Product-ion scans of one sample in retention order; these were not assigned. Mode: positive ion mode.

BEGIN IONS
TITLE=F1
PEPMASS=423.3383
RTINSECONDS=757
285.874 822
288.927 903
293.284 999
327.226 854
345.197 951
357.153 741
377.988 773
385.188 854
385.266 806
412.344 773
END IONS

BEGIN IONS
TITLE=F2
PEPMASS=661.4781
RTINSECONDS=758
143.072 61
226.957 57
278.878 56
391.207 51
391.900 52
524.500 52
524.851 53
582.392 57
659.885 74
661.486 999
END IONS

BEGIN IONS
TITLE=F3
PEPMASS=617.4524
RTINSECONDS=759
185.971 80
274.937 90
349.972 124
351.963 107
394.884 78
413.974 100
415.973 103
540.013 105
558.003 89
617.460 999
END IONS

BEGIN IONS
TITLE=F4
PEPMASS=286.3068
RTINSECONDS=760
127.147 55
162.910 61
215.184 55
267.210 49
268.256 44
268.305 62
269.228 57
284.291 124
286.309 999
END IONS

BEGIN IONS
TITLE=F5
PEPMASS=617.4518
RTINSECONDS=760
188.966 80
204.973 70
245.942 65
274.927 68
292.919 82
351.965 70
413.975 65
475.992 89
540.012 136
617.459 999
END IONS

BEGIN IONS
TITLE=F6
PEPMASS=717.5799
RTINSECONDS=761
124.998 31
184.073 999
185.074 53
203.111 33
218.928 31
575.542 51
577.547 37
584.392 34
597.372 38
717.589 439
END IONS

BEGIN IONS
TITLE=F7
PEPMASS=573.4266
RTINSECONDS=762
165.161 57
261.107 62
301.207 74
368.916 64
422.976 58
446.931 64
463.127 72
489.692 72
553.693 60
573.433 999
END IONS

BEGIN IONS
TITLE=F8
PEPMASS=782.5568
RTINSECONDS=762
164.995 139
184.075 999
185.085 125
203.040 125
577.503 121
700.465 141
733.794 121
739.098 127
779.512 121
780.575 153
END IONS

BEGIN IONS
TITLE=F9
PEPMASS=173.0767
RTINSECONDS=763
100.960 79
125.129 63
130.156 97
130.968 108
132.066 115
133.075 81
148.979 74
159.100 110
171.104 70
173.077 999
END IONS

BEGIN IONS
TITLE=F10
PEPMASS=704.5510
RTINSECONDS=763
158.963 101
184.074 999
226.953 115
308.287 89
430.917 109
561.522 504
562.528 143
563.538 393
564.539 300
704.558 240
END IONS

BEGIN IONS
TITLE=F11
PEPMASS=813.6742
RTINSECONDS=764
125.002 121
184.073 999
185.072 49
430.916 47
522.123 37
540.889 54
749.517 39
811.592 41
811.671 58
813.685 426
END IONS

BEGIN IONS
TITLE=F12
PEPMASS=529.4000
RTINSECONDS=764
158.962 59
200.948 102
226.948 50
258.905 49
298.116 70
381.284 60
396.214 68
426.318 63
527.394 52
529.403 999
END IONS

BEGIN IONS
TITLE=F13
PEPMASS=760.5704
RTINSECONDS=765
158.969 184
184.073 999
184.103 139
226.953 161
348.938 142
378.910 137
391.880 132
483.895 135
727.312 158
757.547 317
END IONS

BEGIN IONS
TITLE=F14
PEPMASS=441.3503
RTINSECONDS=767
190.922 63
230.881 68
247.002 89
327.230 68
381.036 89
418.824 78
439.198 107
439.227 68
439.324 61
441.353 999
END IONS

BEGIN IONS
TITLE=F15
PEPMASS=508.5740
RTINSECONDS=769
135.006 110
156.943 117
185.895 118
270.310 100
362.294 101
379.790 105
441.357 108
505.321 94
506.378 117
508.578 999
END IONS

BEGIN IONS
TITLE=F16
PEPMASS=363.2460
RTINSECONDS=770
134.098 177
184.079 137
185.079 112
216.924 119
226.953 246
244.173 134
251.128 204
289.283 132
361.049 119
363.250 999
END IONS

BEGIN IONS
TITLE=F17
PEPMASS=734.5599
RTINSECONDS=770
184.073 999
590.550 186
699.475 112
730.481 114
730.972 296
731.468 116
731.592 148
732.540 180
732.601 149
734.562 261
END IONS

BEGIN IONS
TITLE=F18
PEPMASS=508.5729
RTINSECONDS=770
135.003 88
243.943 97
244.979 105
256.294 97
311.992 89
437.236 93
489.423 89
506.342 105
506.562 164
508.580 999
END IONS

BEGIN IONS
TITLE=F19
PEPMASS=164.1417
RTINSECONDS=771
119.060 65
120.079 83
134.097 379
135.105 518
136.109 131
148.109 85
149.120 138
150.121 99
162.106 66
164.143 999
END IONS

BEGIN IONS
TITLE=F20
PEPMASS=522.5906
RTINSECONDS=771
135.007 89
204.068 95
269.310 90
370.933 78
384.884 74
453.875 78
455.347 87
519.344 84
520.573 106
522.592 999
END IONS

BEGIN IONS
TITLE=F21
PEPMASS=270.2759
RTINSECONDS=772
135.000 108
191.976 126
202.989 108
215.178 162
226.894 100
229.214 160
263.004 121
268.142 113
270.279 999
END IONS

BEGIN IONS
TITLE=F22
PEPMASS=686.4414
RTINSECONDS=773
133.086 53
150.126 47
226.942 48
242.927 49
263.163 59
606.370 46
617.510 92
683.961 45
684.419 51
686.448 999
END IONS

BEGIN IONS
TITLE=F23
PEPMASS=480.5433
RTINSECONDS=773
109.099 64
189.963 61
256.299 66
270.971 55
276.861 80
285.931 72
438.302 68
443.287 59
478.308 72
480.550 999
END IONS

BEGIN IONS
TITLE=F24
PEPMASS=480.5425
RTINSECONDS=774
216.924 942
217.928 714
228.260 900
270.277 785
270.313 714
329.173 999
330.174 685
405.346 714
447.681 928
456.848 714
END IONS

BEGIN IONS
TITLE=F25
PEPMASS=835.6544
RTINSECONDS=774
135.003 315
146.979 420
184.074 821
226.952 602
312.966 296
652.599 999
652.673 351
653.592 356
654.604 333
831.717 301
END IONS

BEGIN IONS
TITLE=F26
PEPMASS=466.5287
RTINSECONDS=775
107.071 167
135.003 170
196.177 159
242.286 127
270.971 153
366.070 178
381.335 184
382.331 147
413.230 122
466.532 999
END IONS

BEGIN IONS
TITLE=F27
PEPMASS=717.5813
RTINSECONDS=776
124.999 145
129.994 76
158.973 70
184.076 999
200.956 68
264.281 71
308.899 72
329.252 73
442.856 71
686.455 126
END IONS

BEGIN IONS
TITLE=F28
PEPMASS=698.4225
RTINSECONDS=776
153.173 120
184.073 115
226.955 233
518.787 116
540.918 125
643.422 120
664.438 999
664.943 609
665.452 388
698.428 198
END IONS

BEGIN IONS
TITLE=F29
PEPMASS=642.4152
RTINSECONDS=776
151.130 676
177.050 644
226.953 892
283.264 999
294.943 698
485.276 773
586.989 676
587.756 623
600.115 687
639.421 902
END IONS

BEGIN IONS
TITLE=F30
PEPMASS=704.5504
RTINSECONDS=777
158.968 285
184.074 999
226.954 160
247.239 131
265.255 134
518.710 154
561.529 470
563.544 440
564.546 262
702.547 174
END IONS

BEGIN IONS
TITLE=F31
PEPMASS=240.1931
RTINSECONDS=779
111.083 106
130.966 83
152.104 95
173.075 104
180.168 83
181.157 158
240.194 999
END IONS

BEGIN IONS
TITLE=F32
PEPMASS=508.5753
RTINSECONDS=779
187.991 63
235.902 73
270.321 82
270.981 63
334.342 76
441.294 71
441.357 66
442.817 68
467.364 71
508.580 999
END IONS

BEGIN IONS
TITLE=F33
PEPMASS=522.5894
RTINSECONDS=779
109.107 66
149.137 52
184.887 46
200.950 49
301.936 48
499.295 65
517.536 47
520.488 56
520.579 92
522.597 999
END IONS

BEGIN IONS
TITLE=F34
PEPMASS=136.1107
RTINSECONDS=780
95.085 34
106.064 70
107.078 38
115.055 29
118.063 36
120.080 47
121.089 431
122.091 67
134.095 111
136.112 999
END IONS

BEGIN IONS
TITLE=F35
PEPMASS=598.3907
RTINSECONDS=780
155.094 22
200.951 57
388.861 22
462.872 26
486.816 21
577.569 30
578.595 20
595.400 21
596.622 28
598.396 999
END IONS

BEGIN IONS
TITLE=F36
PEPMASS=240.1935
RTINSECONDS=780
111.081 115
125.129 98
139.115 64
173.074 69
181.162 126
184.895 62
195.091 98
209.111 100
233.124 105
240.196 999
END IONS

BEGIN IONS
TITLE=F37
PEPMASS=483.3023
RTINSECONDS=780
189.016 215
323.890 117
343.165 142
348.897 145
359.251 147
415.288 117
480.551 772
481.168 125
481.554 653
483.309 999
END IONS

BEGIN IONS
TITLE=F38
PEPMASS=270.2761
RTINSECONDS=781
97.102 66
111.116 67
116.099 51
153.129 81
165.166 72
173.148 84
222.052 51
270.280 999
END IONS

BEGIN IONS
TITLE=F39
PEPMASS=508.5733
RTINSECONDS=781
91.981 73
144.134 73
217.047 93
242.286 80
342.201 76
355.954 74
359.300 76
490.568 97
506.561 117
508.579 999
END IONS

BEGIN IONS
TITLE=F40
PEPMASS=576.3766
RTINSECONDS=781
119.088 23
183.175 24
226.181 25
226.951 41
238.976 24
239.244 28
270.971 25
573.502 22
574.785 32
576.385 999
END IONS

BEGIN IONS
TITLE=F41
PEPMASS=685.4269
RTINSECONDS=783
150.142 59
217.103 58
305.206 53
546.341 49
599.893 64
627.541 51
665.444 76
677.537 50
683.468 49
685.435 999
END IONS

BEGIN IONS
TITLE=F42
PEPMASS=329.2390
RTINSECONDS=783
158.157 80
160.138 78
199.963 96
271.214 84
285.275 145
286.277 233
287.311 78
289.153 84
290.893 88
329.243 999
END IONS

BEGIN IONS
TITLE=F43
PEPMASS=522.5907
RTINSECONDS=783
217.104 121
261.131 122
270.314 97
381.331 110
455.194 87
456.201 77
519.419 92
520.458 82
520.579 77
522.595 999
END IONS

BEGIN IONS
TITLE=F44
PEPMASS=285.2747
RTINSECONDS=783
103.080 111
154.133 106
174.092 104
191.180 97
201.183 176
216.203 97
216.927 123
223.204 114
240.128 112
285.277 999
END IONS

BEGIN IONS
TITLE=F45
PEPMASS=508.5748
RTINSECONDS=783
167.098 63
184.893 51
236.145 62
256.304 62
257.297 48
270.323 52
381.329 58
442.273 56
465.266 52
508.581 999
END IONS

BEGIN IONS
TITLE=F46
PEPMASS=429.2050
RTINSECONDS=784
98.137 92
120.974 98
149.134 132
158.962 263
226.951 198
301.210 107
317.082 140
369.133 105
427.295 94
429.210 999
END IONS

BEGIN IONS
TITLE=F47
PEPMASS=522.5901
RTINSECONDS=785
190.922 38
226.954 37
239.265 37
269.137 36
420.348 43
454.982 43
470.393 37
520.581 59
520.737 36
522.596 999
END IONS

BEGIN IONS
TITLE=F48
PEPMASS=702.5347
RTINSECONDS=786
149.954 152
158.962 170
184.074 999
226.949 199
308.304 175
430.915 322
561.526 542
562.523 287
563.533 486
702.541 430
END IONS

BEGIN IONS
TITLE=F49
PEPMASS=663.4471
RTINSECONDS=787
363.175 157
383.144 179
419.247 131
439.205 365
440.214 142
495.262 554
496.272 222
552.328 180
607.384 281
663.449 999
END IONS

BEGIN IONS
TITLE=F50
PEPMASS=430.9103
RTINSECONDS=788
158.967 197
188.018 97
226.951 999
227.952 73
275.270 102
296.867 76
404.201 80
429.154 103
429.222 112
429.337 90
END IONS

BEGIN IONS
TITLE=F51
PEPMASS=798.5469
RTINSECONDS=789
134.096 118
135.011 97
136.112 999
137.116 241
150.127 91
184.073 143
185.074 91
227.951 73
373.271 74
753.604 76
END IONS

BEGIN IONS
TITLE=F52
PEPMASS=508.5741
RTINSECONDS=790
134.996 48
200.950 76
216.926 60
256.296 46
270.323 67
284.325 67
370.787 45
472.913 46
506.566 45
508.581 999
END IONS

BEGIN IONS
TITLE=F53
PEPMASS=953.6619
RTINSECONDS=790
135.107 59
226.950 81
278.931 52
362.930 56
457.214 53
685.422 51
699.928 50
746.532 63
750.809 54
953.675 999
END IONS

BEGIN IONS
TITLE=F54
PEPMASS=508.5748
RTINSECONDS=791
204.936 43
215.143 52
257.313 48
270.320 64
350.653 42
423.971 42
474.359 44
506.493 52
506.558 72
508.578 999
END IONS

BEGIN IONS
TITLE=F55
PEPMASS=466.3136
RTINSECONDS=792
134.998 90
164.984 82
266.976 78
268.859 70
270.323 70
270.976 159
329.194 104
448.801 76
464.240 73
466.317 999
END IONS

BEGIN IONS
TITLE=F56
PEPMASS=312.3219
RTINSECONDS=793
172.165 83
175.948 57
186.188 51
242.927 53
268.298 54
270.280 49
272.967 54
310.129 53
310.156 55
312.326 999
END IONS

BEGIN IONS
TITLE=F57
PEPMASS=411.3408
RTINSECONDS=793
135.003 205
189.001 244
241.273 226
280.919 143
301.158 167
371.166 153
378.220 139
380.740 139
381.723 188
411.343 999
END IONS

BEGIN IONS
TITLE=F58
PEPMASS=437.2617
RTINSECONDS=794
198.052 75
232.186 68
310.166 55
365.240 64
393.295 216
394.302 397
402.418 56
406.220 65
417.070 57
437.264 999
END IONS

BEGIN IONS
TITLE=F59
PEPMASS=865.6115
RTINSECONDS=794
319.222 48
393.294 350
394.296 135
494.563 176
495.302 405
495.568 68
496.307 166
497.306 44
685.427 67
865.622 999
END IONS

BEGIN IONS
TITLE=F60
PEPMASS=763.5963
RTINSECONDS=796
184.073 145
226.955 117
360.324 425
393.297 999
394.305 172
395.314 109
744.849 103
759.510 157
760.574 101
761.600 95
END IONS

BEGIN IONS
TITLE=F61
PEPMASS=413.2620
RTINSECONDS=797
109.103 57
110.103 62
150.127 58
189.018 49
196.115 45
204.144 49
301.133 78
410.469 247
411.470 235
413.266 999
END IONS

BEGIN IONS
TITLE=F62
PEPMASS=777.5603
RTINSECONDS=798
107.969 69
111.093 105
135.004 116
146.978 100
216.921 93
350.206 74
451.253 72
774.536 118
775.528 80
777.564 999
END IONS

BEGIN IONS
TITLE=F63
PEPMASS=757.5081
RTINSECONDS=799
146.981 219
184.074 999
216.921 162
226.954 226
362.927 183
423.929 130
551.510 126
685.432 195
686.431 364
687.446 148
END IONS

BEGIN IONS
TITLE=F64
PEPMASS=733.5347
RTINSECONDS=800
184.071 56
589.552 153
591.566 57
592.560 49
663.456 49
664.504 48
689.453 52
731.488 82
731.708 55
733.542 999
END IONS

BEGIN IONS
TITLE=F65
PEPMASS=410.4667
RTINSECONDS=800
104.106 87
107.963 90
138.126 77
150.127 83
274.884 78
339.283 78
357.804 92
368.995 101
390.373 78
410.470 999
END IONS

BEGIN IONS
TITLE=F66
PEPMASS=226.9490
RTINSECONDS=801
114.090 546
125.000 639
142.129 536
158.961 762
167.141 999
169.084 680
184.203 505
184.984 505
198.121 566
225.143 660
END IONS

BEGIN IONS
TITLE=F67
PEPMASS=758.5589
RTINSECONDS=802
134.999 145
184.073 999
185.077 169
226.949 126
488.868 195
686.430 248
687.439 129
692.835 112
756.552 199
758.569 384
END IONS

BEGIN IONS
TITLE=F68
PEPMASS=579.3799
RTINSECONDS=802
173.080 55
226.948 49
263.237 55
281.172 130
299.220 67
300.222 94
321.201 118
336.927 49
467.257 91
579.386 999
END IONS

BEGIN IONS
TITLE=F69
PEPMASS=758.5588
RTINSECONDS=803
150.129 183
184.074 999
185.082 112
226.951 141
362.916 99
687.426 108
756.504 237
756.560 246
756.730 101
757.003 99
END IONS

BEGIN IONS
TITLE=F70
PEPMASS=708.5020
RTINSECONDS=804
439.203 423
440.213 180
495.264 999
496.270 466
551.326 404
552.326 228
607.387 288
663.450 804
664.457 357
708.510 802
END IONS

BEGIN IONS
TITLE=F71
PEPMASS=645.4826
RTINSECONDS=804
128.958 999
216.942 725
226.943 698
305.150 958
375.933 671
410.859 985
453.214 712
468.212 766
523.594 917
642.409 766
END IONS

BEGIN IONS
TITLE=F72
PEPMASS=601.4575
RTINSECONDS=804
195.155 37
200.947 44
226.953 46
251.157 34
315.245 32
339.203 41
362.924 46
563.372 33
599.359 122
601.465 999
END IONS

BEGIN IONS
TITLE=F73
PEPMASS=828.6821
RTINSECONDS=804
134.998 143
164.143 999
165.144 182
216.922 144
252.273 195
264.267 833
630.620 169
649.630 163
810.683 453
811.674 246
END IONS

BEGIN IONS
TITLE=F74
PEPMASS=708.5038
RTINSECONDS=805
439.202 435
440.204 169
495.263 999
496.267 244
551.326 580
552.331 298
607.395 240
663.453 999
664.455 419
708.508 753
END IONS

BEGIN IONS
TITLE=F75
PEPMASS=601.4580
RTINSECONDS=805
149.015 59
226.945 58
243.943 71
362.930 88
394.879 93
464.906 65
598.428 60
598.538 101
599.351 103
601.466 999
END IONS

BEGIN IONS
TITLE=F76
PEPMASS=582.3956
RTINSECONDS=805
254.288 206
310.836 195
369.084 154
446.891 276
449.945 157
513.023 180
547.840 221
558.010 154
579.388 171
582.404 999
END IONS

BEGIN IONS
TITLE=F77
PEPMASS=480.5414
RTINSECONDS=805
150.137 688
158.964 504
242.289 467
256.264 999
259.066 586
296.874 458
343.911 486
364.895 577
436.978 504
441.291 504
END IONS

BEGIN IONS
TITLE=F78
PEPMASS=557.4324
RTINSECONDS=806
150.132 53
165.092 53
226.948 91
352.895 101
420.895 64
517.387 51
526.901 54
554.859 70
555.854 53
557.439 999
END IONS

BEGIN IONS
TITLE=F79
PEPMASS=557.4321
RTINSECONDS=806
153.122 62
214.959 64
226.956 98
276.063 61
497.039 65
554.358 67
554.552 62
555.244 57
555.351 73
557.439 999
END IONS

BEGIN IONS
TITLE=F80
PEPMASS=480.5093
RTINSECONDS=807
226.959 141
229.243 75
256.266 146
259.271 74
298.305 124
326.344 83
411.193 82
417.379 83
439.292 109
480.513 999
END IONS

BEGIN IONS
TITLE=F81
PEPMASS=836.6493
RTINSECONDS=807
150.127 97
173.078 999
174.084 72
184.072 80
226.950 56
566.892 82
590.555 79
652.598 82
685.431 50
836.658 241
END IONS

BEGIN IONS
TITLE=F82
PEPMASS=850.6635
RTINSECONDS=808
120.970 43
151.134 31
184.165 34
189.137 166
190.141 42
217.112 31
447.975 32
780.548 43
784.593 37
850.673 999
END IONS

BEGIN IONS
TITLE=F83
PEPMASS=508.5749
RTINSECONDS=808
107.967 18
135.002 35
174.077 18
256.304 57
270.310 18
329.321 22
460.227 18
492.543 19
494.300 20
508.579 999
END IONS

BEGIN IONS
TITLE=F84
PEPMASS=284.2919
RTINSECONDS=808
188.966 80
197.120 65
212.234 78
213.148 65
216.936 80
217.103 70
218.916 65
239.142 108
253.173 67
284.296 999
END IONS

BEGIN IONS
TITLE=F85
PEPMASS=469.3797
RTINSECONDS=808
188.154 71
216.927 59
265.960 85
270.981 60
427.280 76
462.715 53
466.531 275
467.505 138
467.531 165
469.384 999
END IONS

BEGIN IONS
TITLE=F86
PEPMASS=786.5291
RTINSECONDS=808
122.097 420
124.088 217
150.131 269
174.952 272
226.954 477
249.114 205
783.568 223
783.653 278
784.386 232
786.534 999
END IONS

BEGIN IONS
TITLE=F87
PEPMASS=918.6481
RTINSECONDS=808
146.981 153
226.951 267
227.953 169
261.174 157
635.443 143
850.521 191
850.672 999
851.675 725
851.903 210
852.670 226
END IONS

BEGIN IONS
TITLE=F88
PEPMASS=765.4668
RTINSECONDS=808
184.074 209
200.951 240
226.950 162
281.178 154
299.228 227
467.254 271
507.282 351
627.526 182
643.465 158
765.472 999
END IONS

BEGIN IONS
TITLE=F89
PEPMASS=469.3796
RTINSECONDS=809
200.956 133
206.892 61
245.200 58
265.961 86
270.971 61
367.281 66
465.330 63
466.532 162
467.537 110
469.385 999
END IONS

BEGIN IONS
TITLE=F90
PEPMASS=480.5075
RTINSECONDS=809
226.945 54
228.230 62
256.264 193
285.124 63
336.361 58
461.398 57
464.476 57
468.340 81
478.247 64
480.512 999
END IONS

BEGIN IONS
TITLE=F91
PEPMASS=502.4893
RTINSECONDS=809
132.985 112
168.082 88
194.042 105
226.953 183
227.956 88
307.947 92
362.914 92
363.928 93
500.514 178
502.494 999
END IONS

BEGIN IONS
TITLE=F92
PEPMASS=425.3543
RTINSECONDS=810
135.000 854
150.955 536
161.096 869
173.070 753
226.945 564
250.952 739
256.943 999
310.842 550
423.232 521
423.438 507
END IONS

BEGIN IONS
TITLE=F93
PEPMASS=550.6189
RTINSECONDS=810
135.005 114
173.085 128
175.036 118
226.945 120
243.943 128
489.462 122
509.316 277
510.305 149
548.607 110
550.626 999
END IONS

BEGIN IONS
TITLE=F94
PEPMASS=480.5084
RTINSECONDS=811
107.967 44
111.087 46
184.889 49
228.236 75
256.263 239
257.272 37
284.291 62
313.375 39
327.341 36
480.512 999
END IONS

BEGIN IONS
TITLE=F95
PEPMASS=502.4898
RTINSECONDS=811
133.973 999
250.860 920
279.892 920
286.867 904
296.990 872
301.006 951
360.981 888
369.902 904
433.328 856
500.367 904
END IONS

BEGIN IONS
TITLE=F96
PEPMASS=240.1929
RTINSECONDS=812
105.069 65
126.110 67
139.110 68
152.110 74
173.075 69
182.155 105
195.116 63
222.132 63
238.122 65
240.196 999
END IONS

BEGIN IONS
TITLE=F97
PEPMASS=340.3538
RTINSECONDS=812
135.003 152
150.125 67
227.224 51
236.243 53
254.248 53
268.288 43
270.980 55
275.023 37
303.314 64
340.355 999
END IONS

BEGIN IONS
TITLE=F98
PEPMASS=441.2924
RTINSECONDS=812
135.000 104
184.893 50
226.951 88
395.324 89
398.138 64
432.298 84
439.248 54
439.297 68
439.331 54
441.294 999
END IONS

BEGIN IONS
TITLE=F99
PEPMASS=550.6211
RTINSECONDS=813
150.130 129
163.149 116
210.184 122
270.277 103
296.321 113
480.373 109
494.566 170
548.444 111
548.617 190
550.626 999
END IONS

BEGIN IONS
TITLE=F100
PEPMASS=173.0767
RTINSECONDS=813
134.095 45
135.102 108
146.095 36
150.977 69
157.088 51
159.092 72
170.067 65
173.079 999
END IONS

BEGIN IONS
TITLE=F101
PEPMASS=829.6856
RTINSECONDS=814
150.131 184
226.949 219
252.267 329
264.269 999
265.270 334
282.271 200
648.627 369
649.626 265
810.680 278
811.695 372
END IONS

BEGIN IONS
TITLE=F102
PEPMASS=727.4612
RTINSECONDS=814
111.117 259
226.949 193
328.917 250
587.537 545
683.498 195
685.436 999
686.442 782
687.435 197
725.445 243
727.467 712
END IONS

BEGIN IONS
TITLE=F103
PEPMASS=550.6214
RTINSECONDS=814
150.127 125
151.129 131
175.163 125
210.177 129
216.921 193
282.315 125
378.832 139
494.557 173
547.342 129
550.625 999
END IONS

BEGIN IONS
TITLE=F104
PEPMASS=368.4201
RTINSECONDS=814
245.122 95
249.033 87
256.854 104
301.210 76
314.337 110
326.341 103
328.206 92
366.127 85
366.359 164
368.425 999
END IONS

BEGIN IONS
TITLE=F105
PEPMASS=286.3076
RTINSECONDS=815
151.092 103
217.103 108
218.928 70
220.926 79
230.071 99
271.135 126
273.089 97
284.201 137
284.299 132
286.311 999
END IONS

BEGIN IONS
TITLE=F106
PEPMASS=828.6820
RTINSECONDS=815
146.984 202
252.269 211
264.268 999
265.273 266
282.279 370
630.622 257
648.630 533
649.643 190
810.683 342
811.692 312
END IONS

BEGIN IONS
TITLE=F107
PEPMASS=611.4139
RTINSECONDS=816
150.130 150
200.950 258
226.948 186
336.924 184
338.969 141
474.942 133
608.600 129
609.049 154
609.430 182
611.422 999
END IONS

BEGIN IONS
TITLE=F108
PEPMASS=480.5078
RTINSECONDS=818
103.095 22
175.959 22
218.110 20
228.233 30
256.262 177
284.294 31
344.945 21
441.297 90
442.302 23
480.514 999
END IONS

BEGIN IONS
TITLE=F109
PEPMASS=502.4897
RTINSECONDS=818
156.990 74
270.988 96
283.058 67
284.892 75
317.167 76
458.952 71
465.293 101
499.324 71
500.254 66
502.494 999
END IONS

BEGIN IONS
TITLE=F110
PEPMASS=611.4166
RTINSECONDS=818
200.950 63
226.945 74
314.161 61
337.929 65
342.890 64
379.933 65
571.003 64
608.749 64
609.380 80
611.423 999
END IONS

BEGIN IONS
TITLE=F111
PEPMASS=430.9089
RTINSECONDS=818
158.965 318
226.951 999
227.955 93
245.076 98
294.929 74
362.996 111
413.274 89
416.164 77
428.296 96
429.317 127
END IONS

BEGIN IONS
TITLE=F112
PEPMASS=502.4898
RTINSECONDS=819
90.977 70
150.136 88
226.949 68
347.029 86
370.337 74
395.308 77
465.296 87
467.335 90
500.511 104
502.497 999
END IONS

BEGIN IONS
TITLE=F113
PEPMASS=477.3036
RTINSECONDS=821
150.132 411
228.228 581
242.290 524
256.264 999
257.264 864
272.996 453
284.299 638
437.306 517
475.333 439
477.308 489
END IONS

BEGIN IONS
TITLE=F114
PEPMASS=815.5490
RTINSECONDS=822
150.128 999
151.129 198
184.072 358
185.071 99
226.948 141
336.934 117
610.903 121
812.505 95
813.690 197
815.557 614
END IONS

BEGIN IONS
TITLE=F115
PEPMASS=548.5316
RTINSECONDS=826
134.999 536
150.135 520
165.171 512
200.955 779
264.270 788
342.882 503
507.358 544
545.917 560
546.372 747
548.537 999
END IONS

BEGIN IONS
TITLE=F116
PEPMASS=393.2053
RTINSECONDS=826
149.029 87
158.960 120
173.088 74
216.921 77
218.074 111
255.942 84
277.245 75
391.187 89
391.333 94
393.208 999
END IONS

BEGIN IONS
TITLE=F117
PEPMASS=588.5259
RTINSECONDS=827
148.983 44
353.922 50
455.321 44
498.908 48
540.435 53
547.015 47
573.488 44
585.431 47
586.044 85
588.532 999
END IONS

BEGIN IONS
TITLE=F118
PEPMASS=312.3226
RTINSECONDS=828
107.967 118
158.967 118
175.956 91
226.957 87
242.933 122
243.939 287
268.298 120
297.114 133
310.304 192
312.327 999
END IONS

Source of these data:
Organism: Streptococcus mitis
Instrument: maXis
Material: biofilm extract
Dataset: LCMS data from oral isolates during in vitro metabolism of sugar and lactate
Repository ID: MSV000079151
